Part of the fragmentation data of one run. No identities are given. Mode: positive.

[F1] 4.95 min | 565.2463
1) [565.2468]=100
2) [509.1843]=23
3) [453.1228]=5
4) [535.2296]=5
5) [223.0528]=5
6) [279.1139]=4
7) [479.1727]=4
8) [377.0925]=3
9) [335.1779]=3
10) [271.2033]=2
11) [117.0095]=2
12) [321.0300]=2
13) [307.1119]=2
14) [563.4435]=1
15) [241.1984]=1
16) [497.0713]=1
17) [279.1337]=1
18) [413.3225]=1
19) [393.3138]=1
20) [363.1711]=1
21) [359.1507]=1
22) [269.1951]=1

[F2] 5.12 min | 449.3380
1) [59.0621]=100
2) [449.3337]=89
3) [149.0234]=16
4) [417.3717]=9
5) [417.3534]=7
6) [371.3699]=7
7) [431.3734]=5
8) [83.0859]=5
9) [389.3380]=5
10) [93.0705]=4
11) [350.3414]=4
12) [175.1151]=3
13) [432.3486]=2

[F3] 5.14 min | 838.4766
1) [838.4773]=100
2) [820.5847]=31
3) [184.0721]=11
4) [782.4250]=1
5) [822.4973]=1
6) [655.5237]=1
7) [779.4682]=1
8) [620.3137]=1

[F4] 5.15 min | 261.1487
1) [98.9745]=100
2) [159.0339]=59
3) [140.0015]=53
4) [141.0052]=40
5) [201.0254]=24
6) [201.0635]=24
7) [116.9864]=18
8) [187.0065]=14
9) [178.9620]=14
10) [160.0375]=13
11) [99.9810]=10
12) [158.9948]=9
13) [54.9911]=5
14) [123.0820]=4

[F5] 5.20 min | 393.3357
1) [393.3326]=100
2) [149.0216]=28
3) [150.0255]=25
4) [151.0277]=14
5) [184.0746]=6
6) [168.0365]=4
7) [281.1598]=3
8) [169.0408]=2
9) [167.0334]=2
10) [71.0853]=2
11) [67.0569]=1
12) [121.0290]=1
13) [185.0775]=1
14) [95.0854]=1
15) [375.3231]=1
16) [332.9636]=1
17) [375.3592]=1
18) [81.0686]=1
19) [357.7566]=1
20) [349.0201]=1
21) [319.2969]=1
22) [280.1699]=1

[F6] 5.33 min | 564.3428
1) [564.3430]=100
2) [219.1730]=58
3) [346.1751]=37
4) [260.1615]=25
5) [203.1421]=3
6) [217.1595]=2
7) [547.3853]=2
8) [547.3276]=1
9) [161.0987]=1

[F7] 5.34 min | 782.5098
1) [782.5057]=100
2) [540.4755]=22
3) [724.5427]=18
4) [764.5582]=18
5) [184.0718]=9
6) [664.4664]=9
7) [665.4727]=8
8) [564.3425]=7
9) [219.1746]=7
10) [541.4761]=6
11) [346.1757]=5
12) [260.1622]=5
13) [723.4954]=3
14) [599.4985]=2
15) [700.5359]=2
16) [500.4866]=2
17) [303.1709]=1
18) [638.4533]=1
19) [723.5421]=1
20) [697.5146]=1
21) [542.3205]=1
22) [725.5435]=1

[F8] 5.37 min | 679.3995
1) [679.3984]=100
2) [59.0623]=11
3) [621.3469]=10
4) [184.0716]=3
5) [677.2060]=1

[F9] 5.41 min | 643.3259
1) [643.3279]=100
2) [643.2931]=37
3) [643.4286]=10
4) [643.4827]=5
5) [643.5488]=3

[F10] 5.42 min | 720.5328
1) [720.5334]=100
2) [621.3431]=37
3) [500.4821]=12
4) [184.0727]=11
5) [518.4927]=9
6) [680.4260]=8
7) [690.9952]=7
8) [636.4133]=5
9) [100.1128]=4
10) [691.4987]=4
11) [519.4890]=3
12) [501.4904]=2
13) [461.8033]=2
14) [185.0756]=2
15) [262.2480]=2
16) [654.4009]=2
17) [652.4708]=2
18) [104.1121]=2
19) [280.2604]=2
20) [621.3048]=2
21) [86.0982]=2
22) [461.7894]=1

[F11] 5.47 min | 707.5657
1) [707.5648]=100
2) [648.4906]=27
3) [524.4979]=16
4) [184.0724]=7
5) [494.4904]=2
6) [500.4802]=2
7) [518.4912]=1
8) [88.1128]=1
9) [621.3455]=1

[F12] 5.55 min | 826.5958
1) [808.5855]=100
2) [826.5952]=70
3) [184.0733]=27
4) [643.4706]=3
5) [767.4626]=3

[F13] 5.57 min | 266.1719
1) [150.0265]=100
2) [149.0239]=92
3) [266.1754]=57
4) [122.0298]=15
5) [249.1745]=12
6) [205.0837]=11
7) [206.0886]=10
8) [192.9586]=6
9) [121.0271]=6
10) [192.0743]=5

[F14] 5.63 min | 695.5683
1) [695.5651]=100
2) [636.4910]=29
3) [512.5001]=17
4) [184.0731]=10
5) [488.4836]=3
6) [610.3270]=2
7) [482.4898]=2
8) [506.4916]=2
9) [580.5323]=2
10) [86.0956]=1

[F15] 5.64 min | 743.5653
1) [743.5641]=100
2) [684.4927]=19
3) [560.5009]=14
4) [184.0741]=3
5) [538.5168]=1
6) [86.0975]=1
7) [185.0770]=1
8) [146.9806]=1

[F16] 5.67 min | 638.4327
1) [638.4304]=100
2) [621.3112]=68
3) [88.1131]=35
4) [509.1864]=17
5) [565.2497]=11
6) [551.3278]=7
7) [453.1215]=6
8) [88.0777]=6
9) [495.2660]=4
10) [223.0529]=2
11) [279.1128]=2
12) [622.3183]=2
13) [271.2046]=2

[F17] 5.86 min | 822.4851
1) [822.4936]=100
2) [184.0724]=15
3) [792.5288]=9
4) [725.5598]=4
5) [766.4374]=4
6) [794.5251]=3
7) [639.4877]=3
8) [386.1642]=2
9) [604.3327]=2
10) [678.4844]=1
11) [766.4494]=1
12) [763.4867]=1

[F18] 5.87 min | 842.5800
1) [842.5742]=100
2) [824.6094]=38
3) [184.0728]=19
4) [725.5545]=11
5) [771.5754]=11
6) [59.0639]=5
7) [726.5553]=4
8) [830.5647]=4
9) [86.0998]=3
10) [812.4852]=3
11) [87.0980]=2
12) [124.9980]=1
13) [185.0805]=1

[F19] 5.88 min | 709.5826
1) [709.5820]=100
2) [650.5082]=28
3) [526.5164]=14
4) [184.0722]=3
5) [496.5055]=2
6) [520.5065]=1
7) [502.4981]=1
8) [707.3112]=1

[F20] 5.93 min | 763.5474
1) [763.5486]=100
2) [725.5559]=53
3) [733.5392]=36
4) [666.4807]=26
5) [734.0410]=18
6) [726.5615]=16
7) [542.4941]=13
8) [705.5829]=13
9) [184.0729]=12
10) [667.4872]=10
11) [703.9996]=8
12) [704.5017]=6
13) [444.2204]=6
14) [473.7905]=6
15) [704.5769]=5
16) [503.2917]=4
17) [543.4954]=4
18) [682.4499]=3
19) [743.4723]=3
20) [742.4586]=3
21) [682.4616]=3
22) [619.4670]=2

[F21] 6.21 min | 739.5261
1) [680.5002]=100
2) [556.5074]=61
3) [737.1923]=2
4) [146.9814]=2

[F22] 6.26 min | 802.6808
1) [802.6775]=100
2) [86.0973]=8
3) [731.6041]=5
4) [198.0887]=4
5) [184.0732]=4
6) [619.4653]=3
7) [743.4586]=2
8) [784.5754]=1
9) [744.5507]=1
10) [743.4913]=1
11) [219.1737]=1

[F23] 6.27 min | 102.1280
1) [102.1293]=100
2) [60.0472]=72
3) [60.0835]=33
4) [58.0673]=5
5) [74.0967]=1

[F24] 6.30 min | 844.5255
1) [844.5233]=100
2) [785.4468]=18
3) [645.4834]=5
4) [773.5797]=5
5) [518.3153]=4
6) [623.5017]=2
7) [184.0725]=2
8) [86.0973]=2
9) [661.4608]=1
10) [459.2452]=1
11) [162.9554]=1
12) [661.4390]=1
13) [661.4975]=1
14) [198.0881]=1
15) [769.4985]=1
16) [828.5479]=1
17) [769.4756]=1
18) [437.2062]=1
19) [71.0741]=1
20) [804.5409]=1
21) [773.6021]=1
22) [772.5797]=1

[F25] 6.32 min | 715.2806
1) [184.0726]=100
2) [389.2491]=13
3) [185.0755]=6
4) [155.0107]=6
5) [155.0206]=6

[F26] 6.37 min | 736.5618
1) [736.5654]=100
2) [184.0732]=19
3) [387.2898]=7
4) [516.5115]=3
5) [350.2465]=3
6) [696.4625]=3
7) [707.0245]=3
8) [595.5089]=2
9) [534.5269]=2
10) [185.0776]=2
11) [707.5255]=2
12) [265.2560]=2
13) [186.0786]=2
14) [535.5231]=1
15) [469.8051]=1
16) [510.2946]=1
17) [294.2815]=1
18) [629.2737]=1
19) [458.2243]=1
20) [595.5302]=1

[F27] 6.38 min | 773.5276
1) [773.5298]=100
2) [195.0021]=12
3) [579.5322]=10
4) [184.0721]=8
5) [198.0881]=5
6) [764.5746]=3
7) [601.5178]=3
8) [185.0758]=2
9) [771.1075]=2
10) [758.5613]=2
11) [186.0778]=1
12) [766.5759]=1
13) [503.2837]=1
14) [605.5120]=1
15) [765.5747]=1
16) [576.5065]=1
17) [770.0556]=1
18) [739.5755]=1
19) [706.5198]=1
20) [575.5002]=1

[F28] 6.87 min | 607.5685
1) [607.5641]=100
2) [551.3258]=24
3) [495.2642]=21
4) [439.2032]=6
5) [239.1475]=4
6) [383.1441]=4
7) [605.6243]=3
8) [133.0867]=1
9) [327.0802]=1
10) [177.1139]=1
11) [57.0714]=1
12) [178.1164]=1
13) [253.2559]=1
14) [240.1518]=1

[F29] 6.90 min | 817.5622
1) [758.5178]=100
2) [506.3616]=28
3) [634.5215]=26
4) [478.3306]=20
5) [184.0730]=20
6) [551.3318]=15
7) [504.3449]=14
8) [757.5123]=13
9) [612.5447]=12
10) [507.3617]=11
11) [675.4429]=9
12) [550.3278]=8
13) [505.3475]=6
14) [628.5483]=6
15) [633.5292]=6
16) [561.3148]=4
17) [479.3274]=4
18) [185.0751]=4
19) [814.9854]=4

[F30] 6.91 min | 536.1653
1) [536.1658]=100
2) [281.0507]=84
3) [503.1075]=32
4) [519.1395]=28
5) [415.0358]=26
6) [299.0616]=19
7) [326.9677]=13
8) [147.0654]=13
9) [341.0180]=12
10) [149.0437]=5
11) [221.0856]=5
12) [207.0328]=3
13) [359.0292]=3
14) [265.0180]=3
15) [344.9771]=2
16) [73.0483]=2
17) [297.0820]=2
18) [223.0628]=2

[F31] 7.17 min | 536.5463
1) [265.2719]=100
2) [264.2684]=55
3) [266.2751]=51
4) [518.5197]=19
5) [283.2829]=13
6) [253.2717]=9
7) [284.2858]=8
8) [282.2794]=7
9) [506.5195]=6
10) [252.2684]=5
11) [254.2745]=4
12) [271.2826]=2

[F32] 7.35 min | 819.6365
1) [760.5546]=100
2) [759.5054]=77
3) [184.0734]=63
4) [636.5667]=50
5) [579.5334]=16
6) [716.4574]=11
7) [185.0758]=10
8) [720.5543]=8
9) [466.3476]=6
10) [758.5052]=5
11) [614.5661]=5
12) [777.5139]=4
13) [816.9821]=4
14) [801.6785]=4
15) [467.3507]=4
16) [630.5544]=4
17) [465.3476]=4

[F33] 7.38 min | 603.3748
1) [585.4828]=100
2) [279.1137]=77
3) [439.3427]=58
4) [135.1172]=48
5) [603.3803]=34
6) [271.2128]=23
7) [97.1026]=14

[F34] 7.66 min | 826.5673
1) [184.0734]=100
2) [767.4999]=85
3) [162.9556]=9
4) [643.5675]=6
5) [643.5061]=3

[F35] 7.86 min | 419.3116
1) [419.3120]=100
2) [149.0236]=19
3) [410.3063]=11
4) [262.2532]=11
5) [162.9462]=10
6) [180.9573]=6
7) [410.8066]=5
8) [85.1029]=4
9) [71.0872]=4
10) [222.0207]=3
11) [118.9178]=2
12) [345.2120]=2
13) [136.9313]=2
14) [95.0876]=2
15) [275.1631]=2
16) [57.0706]=2
17) [184.0767]=1
18) [127.1499]=1
19) [167.0307]=1
20) [121.0991]=1
21) [86.0939]=1
22) [301.1434]=1

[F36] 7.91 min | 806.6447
1) [806.6458]=100
2) [184.0722]=3
3) [747.4980]=2
4) [623.5006]=1
5) [747.6012]=1
6) [604.6035]=1
7) [311.2928]=1
8) [777.6046]=1
9) [777.1056]=1
10) [586.5859]=1
11) [735.5239]=1

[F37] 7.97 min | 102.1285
1) [102.1295]=100
2) [60.0472]=39
3) [60.0836]=37
4) [58.0674]=11
5) [74.0986]=5
6) [57.0716]=2
7) [72.0816]=2
8) [59.8975]=1

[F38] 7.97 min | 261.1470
1) [98.9753]=100
2) [160.0389]=35
3) [141.0037]=29
4) [139.9993]=28
5) [159.0325]=26
6) [99.9784]=22
7) [158.9975]=18
8) [201.0655]=15
9) [159.9947]=13
10) [177.0470]=10
11) [177.0058]=10
12) [123.0789]=9
13) [178.9592]=7
14) [54.9898]=3

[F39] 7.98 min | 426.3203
1) [426.3199]=100
2) [162.9456]=17
3) [417.3158]=17
4) [264.2670]=11
5) [149.0243]=10
6) [417.8155]=6
7) [222.0176]=4
8) [262.2509]=4
9) [240.0307]=4
10) [285.6946]=3
11) [121.0282]=3
12) [354.8754]=2
13) [321.2115]=2
14) [184.0723]=2
15) [136.9272]=2
16) [411.3183]=2
17) [180.9593]=1
18) [294.1974]=1
19) [118.9165]=1
20) [118.9205]=1
21) [124.1152]=1

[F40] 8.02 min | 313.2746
1) [313.2736]=100
2) [149.0229]=83
3) [91.0548]=63
4) [205.0858]=22
5) [71.0886]=4
6) [121.0294]=4
7) [57.0716]=4
8) [239.0698]=2
9) [65.0386]=2
10) [281.2446]=2
11) [95.0872]=2
12) [210.9287]=2
13) [69.0692]=2
14) [257.2598]=2

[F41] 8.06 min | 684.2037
1) [684.2035]=100
2) [429.0886]=31
3) [341.0177]=17
4) [355.0694]=12
5) [221.0842]=5
6) [666.6424]=4
7) [281.0514]=3
8) [266.9984]=2
9) [295.1038]=2
10) [207.0313]=2
11) [359.0289]=2
12) [400.9853]=2
13) [147.0645]=1
14) [489.0568]=1
15) [282.2754]=1
16) [682.0142]=1
17) [225.0414]=1
18) [475.0011]=1
19) [415.0370]=1
20) [73.0489]=1
21) [445.1207]=1
22) [239.0958]=1

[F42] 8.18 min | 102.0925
1) [60.0472]=100
2) [60.0837]=58
3) [58.0669]=25
4) [102.0918]=24
5) [74.0979]=12
6) [72.0815]=3
7) [57.0728]=3

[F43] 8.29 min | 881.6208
1) [881.6253]=100
2) [823.6679]=55
3) [764.5942]=18
4) [640.5999]=6

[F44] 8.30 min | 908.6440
1) [908.6418]=100
2) [823.6664]=59
3) [764.5931]=14
4) [640.5994]=6
5) [850.6856]=5
6) [791.6217]=2
7) [813.3571]=1

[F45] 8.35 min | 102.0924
1) [60.0834]=100
2) [60.0469]=90
3) [58.0673]=34
4) [102.0914]=22
5) [74.0978]=18
6) [72.0826]=6
7) [57.0716]=4

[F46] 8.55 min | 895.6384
1) [895.6402]=100
2) [837.6815]=54
3) [778.6074]=16
4) [654.6169]=6
5) [810.6007]=4

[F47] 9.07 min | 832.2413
1) [832.2405]=100
2) [355.0692]=25
3) [773.5081]=12
4) [649.5162]=11
5) [184.0727]=9
6) [281.0508]=8
7) [429.0895]=5
8) [503.1067]=4
9) [221.0836]=4
10) [415.0371]=3
11) [341.0177]=3
12) [577.1254]=2
13) [299.0619]=1
14) [815.7187]=1
15) [815.2141]=1
16) [400.9818]=1
17) [772.6033]=1
18) [295.1007]=1
19) [627.5291]=1
20) [239.0944]=1
21) [829.5358]=1
22) [207.0311]=1

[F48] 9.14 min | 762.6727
1) [184.0729]=100
2) [762.6744]=44
3) [680.6208]=17
4) [735.5723]=9
5) [100.1127]=5
6) [367.2214]=4
7) [760.1371]=3
8) [185.0755]=3
9) [744.6309]=2
10) [125.0006]=2
11) [702.6060]=2
12) [369.3494]=2
13) [74.0967]=2

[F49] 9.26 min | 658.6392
1) [640.6276]=100
2) [360.3512]=23
3) [658.6458]=19

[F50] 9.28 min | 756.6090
1) [756.6072]=100
2) [696.5852]=39
3) [337.2414]=20
4) [355.2526]=6
5) [397.2938]=3
6) [416.3100]=1
7) [714.5918]=1

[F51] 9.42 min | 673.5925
1) [673.5987]=100
2) [369.3526]=14
3) [305.2480]=4
4) [305.2671]=3
5) [287.2568]=2
6) [303.2321]=1
7) [367.3358]=1
8) [655.5978]=1
9) [655.6793]=1
10) [305.2069]=1
11) [161.1327]=1
12) [655.6370]=1
13) [385.3094]=1
14) [243.2112]=1
15) [599.5905]=1
16) [371.3648]=1
17) [397.3116]=1
18) [259.2414]=1
19) [147.1151]=1
20) [641.6105]=1
21) [135.1175]=1
22) [571.5656]=1

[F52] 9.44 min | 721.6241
1) [721.6240]=100
2) [59.0622]=8
3) [397.2744]=4
4) [580.5360]=3
5) [451.2223]=2
6) [595.3422]=1
7) [469.1904]=1
8) [719.2913]=1
9) [713.5749]=1
10) [713.6009]=1

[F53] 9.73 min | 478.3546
1) [88.1126]=100
2) [88.0759]=20
3) [478.3557]=19

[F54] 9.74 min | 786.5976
1) [786.6014]=100
2) [184.0728]=20
3) [744.6301]=1

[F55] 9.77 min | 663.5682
1) [663.5700]=100
2) [607.3905]=23
3) [495.2658]=22
4) [551.3274]=22
5) [295.2249]=9
6) [439.2009]=8
7) [526.8953]=7
8) [543.9202]=4
9) [525.8890]=2
10) [327.0916]=2
11) [369.3516]=2
12) [603.6066]=2
13) [646.6489]=1
14) [483.8769]=1
15) [603.2186]=1
16) [645.6264]=1
17) [631.6306]=1
18) [599.6171]=1
19) [544.9153]=1
20) [383.1391]=1
21) [661.4479]=1
22) [603.8622]=1

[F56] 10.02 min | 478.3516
1) [88.1129]=100
2) [88.0773]=16
3) [478.3497]=10

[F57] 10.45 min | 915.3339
1) [915.3314]=100
2) [611.8796]=66
3) [610.8727]=64
4) [612.8853]=44
5) [613.8912]=16
6) [609.8666]=7
7) [614.8930]=2

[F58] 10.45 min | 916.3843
1) [611.8794]=100
2) [612.8860]=92
3) [613.8914]=46
4) [610.8736]=13
5) [614.8951]=6

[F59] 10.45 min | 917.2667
1) [612.8851]=100
2) [613.8917]=74
3) [611.8798]=17
4) [614.8945]=11
5) [610.8862]=2
6) [914.3876]=2

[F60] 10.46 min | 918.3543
1) [613.8912]=100
2) [918.3484]=97
3) [614.8968]=25
4) [612.8859]=24
5) [611.8845]=3

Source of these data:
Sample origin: Ovis aries
Sample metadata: dose: none; treatment: untreated control; material: plasma
Dataset: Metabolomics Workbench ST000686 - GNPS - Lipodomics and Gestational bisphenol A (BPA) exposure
